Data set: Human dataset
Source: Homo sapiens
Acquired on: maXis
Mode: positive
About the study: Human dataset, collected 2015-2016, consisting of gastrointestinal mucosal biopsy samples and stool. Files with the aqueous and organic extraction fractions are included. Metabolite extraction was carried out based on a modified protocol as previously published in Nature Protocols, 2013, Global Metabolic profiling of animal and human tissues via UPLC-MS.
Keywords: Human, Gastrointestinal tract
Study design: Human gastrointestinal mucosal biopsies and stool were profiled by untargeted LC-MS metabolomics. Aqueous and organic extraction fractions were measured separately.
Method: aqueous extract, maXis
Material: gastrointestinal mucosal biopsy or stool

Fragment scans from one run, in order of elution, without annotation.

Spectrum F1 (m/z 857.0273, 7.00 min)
<pre>
* 808.905 [14]
* 427.174 [13]
* 299.164 [10]
* 297.146 [13]
* 284.119 [14]
* 254.146 [10]
* 240.131 [10]
* 228.128 [14]
* 216.094 [11]
* 213.083 [24]
* 212.098 [12]
* 209.095 [17]
* 207.108 [11]
* 203.081 [12]
* 201.119 [18]
* 197.124 [13]
* 186.086 [11]
* 185.160 [11]
* 185.088 [15]
* 171.144 [14]
* 171.110 [20]
* 169.129 [16]
* 169.095 [11]
* 160.092 [10]
* 159.088 [74]
* 157.130 [15]
* 155.115 [11]
* 141.099 [11]
* 141.064 [10]
* 136.073 [40]
* 132.077 [10]
* 130.063 [24]
* 129.099 [100]
* 120.078 [62]
* 110.070 [20]
* 103.052 [11]
</pre>

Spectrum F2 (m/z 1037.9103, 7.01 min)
<pre>
* 571.259 [15]
* 470.212 [27]
* 458.177 [13]
* 375.175 [13]
* 374.164 [16]
* 358.133 [14]
* 357.170 [38]
* 357.134 [50]
* 343.154 [14]
* 312.147 [14]
* 310.133 [15]
* 277.109 [14]
* 263.088 [17]
* 259.086 [16]
* 250.114 [15]
* 246.105 [32]
* 245.090 [17]
* 244.088 [100]
* 235.102 [15]
* 233.089 [14]
* 229.078 [28]
* 228.127 [26]
* 228.092 [15]
* 227.098 [20]
* 219.076 [14]
* 216.097 [21]
* 201.085 [16]
* 199.104 [15]
* 181.060 [15]
* 171.073 [15]
* 136.073 [43]
* 133.059 [24]
* 129.099 [26]
* 120.079 [70]
* 102.053 [17]
* 101.068 [14]
</pre>

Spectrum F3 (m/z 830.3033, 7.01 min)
<pre>
* 427.173 [11]
* 326.176 [10]
* 297.152 [12]
* 286.116 [12]
* 284.118 [14]
* 275.163 [11]
* 270.175 [10]
* 252.131 [9]
* 243.128 [12]
* 227.099 [12]
* 226.151 [21]
* 226.115 [11]
* 216.095 [11]
* 213.082 [19]
* 201.121 [13]
* 200.135 [12]
* 200.098 [9]
* 187.068 [11]
* 186.086 [12]
* 185.160 [9]
* 185.125 [13]
* 171.146 [10]
* 171.110 [11]
* 170.058 [10]
* 169.130 [16]
* 169.093 [20]
* 160.092 [14]
* 159.089 [70]
* 143.113 [9]
* 136.073 [38]
* 132.079 [11]
* 130.062 [25]
* 129.100 [100]
* 120.079 [79]
* 110.070 [18]
* 102.054 [15]
</pre>

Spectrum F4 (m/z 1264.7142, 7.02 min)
<pre>
* 1095.054 [19]
* 974.173 [19]
* 893.975 [28]
* 890.467 [33]
* 890.219 [18]
* 706.376 [21]
* 703.130 [21]
* 685.097 [18]
* 656.575 [28]
* 632.081 [19]
* 339.157 [20]
* 312.150 [19]
* 308.167 [22]
* 297.156 [19]
* 284.121 [29]
* 273.114 [24]
* 265.115 [21]
* 249.122 [21]
* 240.129 [19]
* 226.150 [42]
* 213.083 [26]
* 201.119 [24]
* 200.099 [20]
* 197.125 [35]
* 191.113 [20]
* 187.069 [35]
* 184.107 [19]
* 183.145 [22]
* 173.125 [18]
* 172.109 [18]
* 171.147 [18]
* 159.091 [20]
* 141.104 [28]
* 136.073 [67]
* 129.099 [97]
* 120.078 [100]
</pre>

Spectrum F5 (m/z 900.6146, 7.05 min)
<pre>
* 450.310 [5]
* 433.302 [11]
* 432.299 [29]
* 416.295 [6]
* 415.292 [30]
* 414.290 [100]
* 340.265 [2]
* 339.259 [8]
* 321.249 [3]
* 201.158 [3]
* 159.087 [2]
* 158.077 [2]
* 149.130 [2]
* 136.071 [2]
* 129.099 [5]
* 120.078 [3]
* 110.068 [2]
</pre>

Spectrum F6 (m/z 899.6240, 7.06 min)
<pre>
* 473.295 [2]
* 450.315 [4]
* 433.308 [7]
* 432.305 [32]
* 416.300 [7]
* 415.296 [32]
* 414.294 [100]
* 340.267 [2]
* 339.263 [10]
* 330.126 [2]
* 321.255 [3]
* 300.146 [3]
* 288.112 [3]
* 257.189 [2]
* 252.153 [3]
* 242.147 [2]
* 213.084 [2]
* 212.101 [2]
* 201.160 [4]
* 201.122 [2]
* 197.126 [2]
* 185.125 [5]
* 183.148 [4]
* 183.110 [2]
* 173.126 [2]
* 173.089 [2]
* 171.111 [3]
* 169.095 [2]
* 167.079 [2]
* 159.088 [6]
* 158.080 [4]
* 136.074 [3]
* 130.063 [3]
* 129.101 [7]
* 120.079 [6]
* 110.070 [4]
</pre>

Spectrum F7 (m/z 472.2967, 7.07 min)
<pre>
* 472.297 [100]
* 470.289 [5]
* 470.251 [7]
* 469.162 [3]
* 455.294 [3]
* 454.286 [10]
* 441.268 [3]
* 436.691 [3]
* 426.270 [3]
* 415.296 [4]
* 415.271 [4]
* 414.291 [4]
* 405.087 [3]
* 397.261 [5]
* 370.164 [4]
* 292.842 [3]
* 280.148 [3]
* 257.199 [3]
* 254.024 [4]
* 245.184 [3]
* 231.199 [3]
* 231.094 [3]
* 226.996 [4]
* 225.155 [4]
* 213.162 [3]
* 204.075 [3]
* 194.158 [3]
* 193.989 [3]
* 177.127 [4]
* 161.130 [3]
* 157.001 [3]
* 153.127 [3]
* 147.119 [3]
* 120.083 [3]
* 118.086 [3]
* 92.051 [3]
</pre>

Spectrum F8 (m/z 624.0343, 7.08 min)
<pre>
* 624.034 [2]
* 622.029 [100]
* 558.016 [4]
* 540.005 [12]
* 477.988 [5]
* 475.992 [3]
* 455.986 [3]
* 415.972 [3]
* 413.976 [2]
* 393.971 [4]
* 331.953 [2]
</pre>

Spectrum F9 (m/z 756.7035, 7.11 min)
<pre>
* 670.266 [20]
* 669.265 [36]
* 593.262 [15]
* 538.223 [34]
* 298.141 [13]
* 287.171 [14]
* 270.144 [18]
* 251.150 [16]
* 244.090 [15]
* 238.119 [21]
* 228.135 [14]
* 226.156 [16]
* 216.133 [21]
* 215.137 [22]
* 213.087 [15]
* 212.101 [32]
* 209.135 [19]
* 209.102 [68]
* 201.125 [37]
* 192.074 [19]
* 187.145 [18]
* 185.163 [20]
* 184.076 [20]
* 181.108 [30]
* 171.113 [13]
* 167.080 [19]
* 166.060 [19]
* 159.092 [56]
* 158.090 [22]
* 157.131 [27]
* 155.082 [14]
* 141.103 [14]
* 136.076 [47]
* 129.102 [100]
* 120.081 [57]
* 110.071 [93]
</pre>

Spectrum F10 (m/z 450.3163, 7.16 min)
<pre>
* 415.298 [20]
* 414.296 [100]
* 340.267 [14]
* 339.264 [61]
* 322.256 [10]
* 321.253 [48]
* 243.171 [8]
* 241.192 [8]
* 231.172 [8]
* 229.192 [12]
* 229.156 [16]
* 227.176 [9]
* 225.161 [13]
* 215.177 [29]
* 213.161 [11]
* 211.145 [18]
* 203.140 [11]
* 201.161 [18]
* 199.146 [9]
* 189.161 [8]
* 187.145 [10]
* 185.130 [8]
* 177.125 [9]
* 175.146 [13]
* 173.131 [8]
* 163.146 [7]
* 161.130 [17]
* 159.115 [13]
* 158.080 [17]
* 149.130 [10]
* 147.115 [16]
* 145.099 [8]
* 135.115 [13]
* 133.100 [11]
* 121.100 [10]
* 107.085 [11]
</pre>

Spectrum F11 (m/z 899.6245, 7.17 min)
<pre>
* 451.317 [5]
* 450.315 [18]
* 433.308 [5]
* 432.304 [23]
* 416.301 [5]
* 415.298 [25]
* 414.295 [100]
* 340.267 [3]
* 339.264 [8]
* 321.252 [2]
* 304.188 [2]
* 159.089 [3]
* 136.073 [2]
* 129.100 [4]
* 110.069 [3]
</pre>

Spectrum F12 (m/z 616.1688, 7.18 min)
<pre>
* 616.167 [100]
* 614.173 [8]
* 598.152 [1]
* 591.656 [1]
* 559.156 [4]
* 558.274 [1]
* 558.242 [2]
* 558.161 [11]
* 558.088 [2]
* 557.156 [34]
* 556.154 [2]
* 555.166 [3]
* 523.238 [1]
* 511.020 [1]
* 509.156 [1]
* 499.145 [4]
* 498.140 [3]
* 484.119 [2]
* 478.230 [1]
* 472.283 [1]
* 438.983 [1]
* 437.376 [1]
* 414.298 [1]
* 401.351 [1]
* 386.002 [1]
* 335.236 [1]
* 315.158 [1]
* 289.930 [1]
* 273.109 [1]
* 241.195 [1]
* 215.172 [1]
* 203.066 [1]
* 199.111 [1]
* 159.030 [1]
* 155.080 [2]
* 129.100 [2]
</pre>

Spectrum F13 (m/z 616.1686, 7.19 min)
<pre>
* 616.169 [100]
* 614.172 [7]
* 607.058 [1]
* 560.162 [1]
* 559.160 [4]
* 558.160 [17]
* 557.217 [2]
* 557.157 [44]
* 556.162 [2]
* 555.158 [4]
* 545.147 [1]
* 543.139 [1]
* 542.145 [1]
* 499.879 [1]
* 499.147 [2]
* 498.146 [4]
* 496.149 [1]
* 488.264 [2]
* 477.985 [1]
* 472.299 [1]
* 458.835 [1]
* 414.297 [1]
* 368.071 [1]
* 338.089 [1]
* 111.071 [1]
</pre>

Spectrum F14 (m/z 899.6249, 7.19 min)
<pre>
* 616.166 [4]
* 451.319 [5]
* 450.316 [17]
* 433.309 [7]
* 432.304 [23]
* 416.305 [6]
* 415.299 [24]
* 414.295 [100]
* 396.221 [3]
* 357.172 [3]
* 340.270 [4]
* 339.266 [12]
* 321.255 [3]
* 270.096 [3]
* 251.144 [3]
* 244.089 [3]
* 240.130 [4]
* 230.071 [4]
* 217.131 [3]
* 215.178 [3]
* 215.098 [3]
* 213.159 [3]
* 213.085 [3]
* 201.120 [5]
* 200.097 [3]
* 187.141 [4]
* 185.160 [3]
* 173.127 [4]
* 167.079 [3]
* 159.089 [10]
* 136.074 [10]
* 132.079 [3]
* 130.066 [3]
* 129.100 [13]
* 120.078 [11]
* 110.071 [5]
</pre>

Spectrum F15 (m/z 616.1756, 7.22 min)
<pre>
* 616.176 [100]
* 614.181 [6]
* 559.166 [5]
* 558.165 [16]
* 557.163 [43]
* 556.170 [1]
* 555.168 [3]
* 543.145 [1]
* 499.149 [1]
* 498.150 [5]
</pre>

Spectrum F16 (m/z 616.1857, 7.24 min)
<pre>
* 616.186 [100]
* 614.190 [7]
* 559.176 [3]
* 558.175 [18]
* 557.172 [44]
* 556.179 [2]
* 555.175 [3]
* 543.155 [1]
* 499.157 [1]
* 498.156 [5]
</pre>

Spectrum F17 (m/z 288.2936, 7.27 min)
<pre>
* 288.293 [100]
* 270.282 [10]
* 265.911 [5]
* 254.862 [4]
* 234.887 [4]
* 217.895 [5]
* 212.880 [4]
* 211.060 [5]
* 208.883 [5]
* 207.882 [4]
* 201.891 [5]
* 201.058 [5]
* 199.866 [5]
* 198.881 [5]
* 198.119 [7]
* 194.870 [4]
* 192.910 [5]
* 188.939 [5]
* 183.105 [4]
* 182.098 [5]
* 181.163 [4]
* 181.087 [4]
* 176.976 [4]
* 172.047 [6]
* 171.050 [5]
* 161.104 [5]
* 159.044 [5]
* 158.959 [5]
* 143.043 [4]
* 135.042 [7]
* 133.069 [5]
* 129.069 [4]
* 117.964 [4]
* 109.064 [4]
* 106.088 [25]
* 78.981 [4]
</pre>

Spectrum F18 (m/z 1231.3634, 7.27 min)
<pre>
* 1231.364 [28]
* 1229.359 [7]
* 1213.360 [3]
* 656.603 [5]
* 628.743 [3]
* 618.190 [7]
* 617.186 [16]
* 616.181 [68]
* 615.270 [5]
* 615.177 [100]
* 614.179 [8]
* 613.185 [8]
* 606.314 [3]
* 598.168 [4]
* 597.169 [6]
* 579.162 [3]
* 572.187 [8]
* 571.187 [16]
* 570.178 [3]
* 499.158 [4]
* 498.159 [5]
* 369.218 [4]
* 231.103 [4]
* 227.107 [3]
* 213.089 [3]
* 204.090 [6]
* 203.105 [4]
* 201.122 [4]
* 197.136 [3]
* 189.126 [4]
* 185.130 [3]
* 159.099 [3]
* 136.078 [4]
* 129.105 [5]
* 120.083 [4]
* 110.073 [5]
</pre>

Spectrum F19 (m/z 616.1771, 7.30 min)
<pre>
* 616.178 [100]
* 614.181 [5]
* 559.168 [3]
* 558.166 [14]
* 557.164 [45]
* 556.169 [1]
* 555.167 [3]
* 499.152 [1]
* 498.150 [3]
</pre>

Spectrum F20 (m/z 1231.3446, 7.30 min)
<pre>
* 1231.343 [37]
* 1229.352 [5]
* 1213.324 [2]
* 656.578 [2]
* 618.178 [3]
* 617.176 [16]
* 616.172 [52]
* 615.167 [100]
* 614.177 [6]
* 613.173 [7]
* 598.159 [2]
* 597.157 [5]
* 581.264 [3]
* 573.185 [3]
* 572.181 [11]
* 571.177 [29]
* 570.169 [2]
* 557.161 [3]
* 555.150 [3]
* 542.139 [2]
* 498.148 [8]
* 284.127 [3]
* 136.075 [4]
* 120.081 [5]
* 110.070 [3]
</pre>

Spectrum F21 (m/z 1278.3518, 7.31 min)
<pre>
* 1235.358 [3]
* 1234.353 [6]
* 1233.351 [13]
* 1232.347 [35]
* 1231.345 [39]
* 1230.356 [6]
* 1229.349 [6]
* 1214.333 [3]
* 1020.591 [2]
* 907.485 [3]
* 794.391 [3]
* 730.882 [2]
* 656.345 [3]
* 618.182 [5]
* 617.175 [21]
* 616.172 [67]
* 615.168 [100]
* 614.174 [8]
* 613.169 [4]
* 597.157 [4]
* 572.180 [7]
* 571.179 [25]
* 557.157 [3]
* 556.159 [4]
* 555.141 [2]
* 542.137 [3]
* 499.161 [2]
* 498.148 [5]
* 454.222 [3]
* 336.070 [2]
* 326.168 [4]
* 229.118 [2]
* 204.132 [3]
* 185.128 [2]
* 129.101 [7]
* 120.079 [4]
</pre>

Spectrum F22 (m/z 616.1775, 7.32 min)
<pre>
* 616.178 [100]
* 614.181 [6]
* 559.168 [3]
* 558.166 [14]
* 557.164 [44]
* 556.169 [1]
* 555.166 [3]
* 543.147 [1]
* 499.153 [1]
* 498.149 [3]
</pre>

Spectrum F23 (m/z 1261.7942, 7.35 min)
<pre>
* 1092.613 [22]
* 1091.605 [36]
* 1021.575 [29]
* 1020.574 [48]
* 908.488 [19]
* 907.487 [60]
* 795.408 [31]
* 794.403 [74]
* 741.325 [38]
* 704.361 [20]
* 632.342 [17]
* 631.339 [48]
* 628.279 [24]
* 617.180 [33]
* 616.176 [100]
* 525.266 [33]
* 517.299 [19]
* 454.229 [44]
* 429.179 [25]
* 428.212 [23]
* 388.254 [22]
* 326.171 [86]
* 317.218 [25]
* 315.128 [35]
* 314.117 [66]
* 313.186 [19]
* 286.120 [21]
* 284.196 [20]
* 244.092 [25]
* 242.149 [17]
* 211.144 [20]
* 204.133 [66]
* 183.149 [20]
* 136.076 [45]
* 129.102 [47]
* 120.081 [50]
</pre>

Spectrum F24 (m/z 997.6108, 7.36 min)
<pre>
* 896.416 [9]
* 856.426 [9]
* 618.177 [9]
* 617.180 [50]
* 616.175 [100]
* 614.327 [11]
* 614.188 [9]
* 557.162 [11]
* 445.236 [10]
* 391.199 [11]
* 334.136 [11]
* 327.200 [10]
* 325.164 [9]
* 316.153 [11]
* 304.121 [9]
* 284.124 [11]
* 271.106 [17]
* 252.100 [8]
* 249.161 [14]
* 237.122 [9]
* 228.132 [13]
* 201.122 [13]
* 200.140 [9]
* 199.104 [9]
* 198.084 [9]
* 173.129 [18]
* 171.075 [9]
* 159.090 [22]
* 155.082 [9]
* 137.082 [9]
* 136.075 [46]
* 130.063 [9]
* 129.102 [37]
* 120.082 [18]
* 110.072 [29]
* 101.072 [12]
</pre>

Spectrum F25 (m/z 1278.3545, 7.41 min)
<pre>
* 1234.344 [5]
* 1233.351 [14]
* 1232.348 [31]
* 1231.343 [33]
* 1230.347 [5]
* 1229.354 [7]
* 1091.597 [5]
* 907.486 [4]
* 804.940 [4]
* 794.404 [5]
* 631.338 [5]
* 618.176 [8]
* 617.174 [19]
* 616.173 [90]
* 615.170 [100]
* 613.166 [8]
* 597.151 [6]
* 572.183 [9]
* 571.177 [26]
* 454.234 [6]
* 327.175 [4]
* 326.173 [7]
* 315.130 [6]
* 284.123 [4]
* 244.091 [4]
* 242.150 [6]
* 217.134 [5]
* 204.133 [8]
* 201.127 [4]
* 185.129 [7]
* 183.153 [5]
* 183.115 [4]
* 171.111 [4]
* 136.077 [8]
* 129.102 [11]
* 120.080 [10]
</pre>

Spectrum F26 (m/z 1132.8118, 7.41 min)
<pre>
* 1091.604 [14]
* 1021.568 [15]
* 1020.576 [23]
* 907.490 [19]
* 795.408 [16]
* 794.403 [33]
* 742.346 [12]
* 631.344 [21]
* 618.179 [14]
* 617.179 [44]
* 616.175 [100]
* 615.184 [12]
* 454.228 [33]
* 429.183 [22]
* 388.250 [15]
* 346.174 [16]
* 343.198 [14]
* 327.178 [17]
* 326.169 [40]
* 317.217 [16]
* 315.127 [39]
* 314.115 [33]
* 313.187 [19]
* 284.197 [16]
* 264.146 [12]
* 249.123 [19]
* 244.093 [21]
* 242.149 [16]
* 239.148 [14]
* 211.143 [16]
* 204.134 [18]
* 185.124 [13]
* 183.152 [31]
* 136.077 [33]
* 129.102 [49]
* 120.081 [37]
</pre>

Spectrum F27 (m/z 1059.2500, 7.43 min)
<pre>
* 1013.510 [20]
* 1013.018 [29]
* 912.974 [19]
* 852.103 [22]
* 785.403 [25]
* 756.060 [20]
* 755.721 [25]
* 755.393 [30]
* 738.040 [27]
* 708.706 [28]
* 676.017 [20]
* 675.677 [45]
* 652.660 [29]
* 652.335 [29]
* 652.000 [26]
* 616.174 [100]
* 536.318 [21]
* 399.198 [23]
* 351.203 [25]
* 342.175 [31]
* 328.162 [23]
* 271.139 [37]
* 258.143 [20]
* 258.108 [33]
* 240.135 [23]
* 240.098 [19]
* 230.113 [22]
* 226.118 [19]
* 212.104 [19]
* 200.139 [27]
* 200.102 [39]
* 171.111 [22]
* 155.081 [19]
* 136.076 [31]
* 129.102 [71]
* 110.070 [19]
</pre>

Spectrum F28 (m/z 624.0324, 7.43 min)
<pre>
* 624.031 [2]
* 622.029 [100]
* 558.016 [4]
* 540.005 [11]
* 477.988 [5]
* 475.993 [3]
* 455.987 [2]
* 393.970 [3]
</pre>

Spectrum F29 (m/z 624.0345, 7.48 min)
<pre>
* 624.034 [2]
* 622.030 [100]
* 558.015 [5]
* 540.006 [14]
* 477.989 [7]
* 475.993 [4]
* 455.986 [3]
* 415.972 [2]
* 413.976 [3]
* 393.970 [3]
* 331.953 [3]
</pre>

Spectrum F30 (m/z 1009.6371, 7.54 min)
<pre>
* 907.487 [21]
* 795.402 [18]
* 794.400 [26]
* 631.342 [16]
* 616.178 [16]
* 591.271 [14]
* 525.264 [17]
* 454.231 [29]
* 428.215 [19]
* 357.178 [15]
* 327.236 [13]
* 326.170 [50]
* 316.132 [18]
* 315.129 [46]
* 314.116 [22]
* 313.187 [19]
* 244.093 [41]
* 242.150 [25]
* 240.135 [14]
* 221.129 [14]
* 215.139 [20]
* 211.144 [17]
* 204.134 [22]
* 201.122 [19]
* 200.101 [14]
* 187.072 [14]
* 185.127 [25]
* 183.148 [33]
* 173.129 [13]
* 173.075 [14]
* 171.112 [20]
* 136.075 [84]
* 129.101 [60]
* 120.080 [100]
* 115.050 [15]
* 114.054 [14]
</pre>

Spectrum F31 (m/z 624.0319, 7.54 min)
<pre>
* 624.033 [3]
* 622.029 [100]
* 558.015 [4]
* 540.006 [11]
* 477.988 [5]
* 475.992 [3]
* 455.987 [3]
* 413.975 [2]
* 393.970 [3]
</pre>

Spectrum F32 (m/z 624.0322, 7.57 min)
<pre>
* 624.031 [3]
* 622.029 [100]
* 558.016 [5]
* 540.005 [12]
* 477.988 [6]
* 475.993 [3]
* 455.987 [3]
* 415.972 [2]
* 413.977 [3]
* 393.969 [3]
* 331.952 [2]
</pre>

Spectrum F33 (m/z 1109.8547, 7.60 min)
<pre>
* 1013.015 [22]
* 978.008 [18]
* 912.975 [20]
* 739.369 [23]
* 737.737 [22]
* 676.013 [23]
* 675.680 [32]
* 669.876 [17]
* 652.000 [20]
* 617.177 [33]
* 410.205 [18]
* 342.170 [19]
* 339.167 [20]
* 271.138 [20]
* 259.104 [20]
* 244.127 [17]
* 240.134 [21]
* 230.112 [17]
* 229.121 [24]
* 226.116 [32]
* 204.088 [26]
* 200.105 [24]
* 199.179 [20]
* 186.123 [22]
* 186.086 [20]
* 185.090 [17]
* 171.112 [19]
* 169.095 [22]
* 159.089 [34]
* 136.076 [45]
* 130.064 [31]
* 129.102 [100]
* 129.067 [22]
* 120.080 [50]
* 110.070 [35]
* 101.072 [26]
</pre>

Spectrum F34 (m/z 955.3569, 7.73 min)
<pre>
* 842.423 [20]
* 813.427 [20]
* 652.333 [22]
* 541.287 [20]
* 487.211 [22]
* 470.234 [23]
* 428.216 [20]
* 411.191 [21]
* 369.172 [23]
* 342.174 [20]
* 339.160 [22]
* 311.170 [20]
* 297.152 [19]
* 257.125 [24]
* 245.127 [19]
* 242.147 [25]
* 242.111 [21]
* 240.136 [38]
* 230.113 [20]
* 227.104 [23]
* 226.120 [26]
* 213.088 [21]
* 212.104 [22]
* 200.138 [30]
* 200.103 [33]
* 187.108 [19]
* 169.098 [24]
* 159.091 [50]
* 155.080 [25]
* 143.117 [20]
* 143.080 [19]
* 137.077 [20]
* 136.075 [55]
* 129.102 [100]
* 129.066 [20]
* 120.079 [76]
</pre>

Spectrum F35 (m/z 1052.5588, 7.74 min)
<pre>
* 666.403 [20]
* 641.341 [20]
* 605.293 [21]
* 491.247 [22]
* 442.203 [21]
* 356.201 [20]
* 353.186 [23]
* 314.122 [26]
* 268.167 [28]
* 266.150 [20]
* 261.157 [22]
* 257.130 [21]
* 251.122 [20]
* 249.160 [32]
* 241.089 [25]
* 235.142 [20]
* 233.132 [21]
* 227.103 [20]
* 226.117 [24]
* 225.123 [20]
* 214.120 [23]
* 204.084 [29]
* 202.081 [22]
* 201.122 [25]
* 189.105 [27]
* 187.117 [20]
* 173.070 [21]
* 171.112 [20]
* 159.092 [51]
* 157.135 [25]
* 138.056 [57]
* 136.074 [71]
* 129.102 [78]
* 120.079 [100]
* 110.070 [28]
* 103.054 [31]
</pre>

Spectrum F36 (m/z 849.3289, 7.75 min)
<pre>
* 764.431 [18]
* 359.174 [22]
* 299.168 [22]
* 286.140 [18]
* 284.122 [22]
* 243.132 [18]
* 242.150 [19]
* 242.114 [20]
* 240.132 [24]
* 237.105 [18]
* 228.134 [23]
* 216.098 [19]
* 215.101 [19]
* 212.140 [18]
* 211.145 [23]
* 209.091 [20]
* 197.127 [21]
* 195.114 [31]
* 187.144 [19]
* 186.085 [17]
* 185.161 [19]
* 185.091 [28]
* 173.126 [23]
* 171.109 [34]
* 169.096 [24]
* 159.090 [77]
* 157.132 [22]
* 157.095 [23]
* 137.078 [24]
* 136.075 [81]
* 129.102 [85]
* 120.080 [100]
* 115.057 [19]
* 110.072 [32]
* 103.056 [20]
* 101.071 [27]
</pre>

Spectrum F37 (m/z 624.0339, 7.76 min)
<pre>
* 624.033 [3]
* 622.029 [100]
* 558.014 [4]
* 540.005 [13]
* 477.988 [4]
* 475.993 [3]
* 455.986 [2]
* 393.970 [3]
* 331.953 [2]
</pre>

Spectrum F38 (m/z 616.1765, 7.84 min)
<pre>
* 616.174 [100]
* 614.181 [11]
* 594.921 [1]
* 565.812 [2]
* 559.164 [3]
* 558.166 [16]
* 557.259 [2]
* 557.163 [36]
* 556.926 [1]
* 555.167 [4]
* 542.144 [2]
* 540.002 [2]
* 529.180 [1]
* 506.586 [2]
* 498.259 [2]
* 498.148 [5]
* 496.138 [2]
* 493.505 [1]
* 447.743 [1]
* 420.812 [1]
* 406.706 [1]
* 405.844 [1]
* 403.190 [1]
* 398.960 [2]
* 391.965 [1]
* 357.207 [1]
* 336.953 [1]
* 240.916 [1]
* 228.006 [1]
* 226.161 [2]
* 217.086 [1]
* 213.083 [2]
* 181.146 [1]
* 164.112 [1]
* 141.110 [2]
* 129.100 [2]
</pre>

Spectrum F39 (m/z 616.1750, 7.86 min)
<pre>
* 616.176 [100]
* 614.178 [5]
* 603.243 [1]
* 598.344 [1]
* 594.635 [1]
* 559.163 [4]
* 558.165 [25]
* 558.028 [1]
* 557.235 [1]
* 557.162 [47]
* 556.170 [4]
* 555.170 [5]
* 543.146 [2]
* 541.224 [1]
* 533.712 [2]
* 499.159 [2]
* 498.147 [5]
* 497.138 [2]
* 496.159 [1]
* 493.169 [1]
* 488.712 [2]
* 468.887 [1]
* 446.692 [1]
* 341.948 [1]
* 316.949 [1]
* 305.893 [1]
* 295.186 [1]
* 293.876 [1]
* 275.902 [1]
* 237.136 [1]
* 223.149 [1]
* 204.112 [1]
* 185.087 [2]
* 157.135 [1]
* 143.084 [1]
* 129.102 [1]
</pre>

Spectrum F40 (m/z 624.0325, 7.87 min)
<pre>
* 624.033 [2]
* 622.029 [100]
* 558.014 [4]
* 540.005 [12]
* 477.990 [5]
* 475.993 [2]
* 455.986 [3]
* 393.970 [3]
</pre>
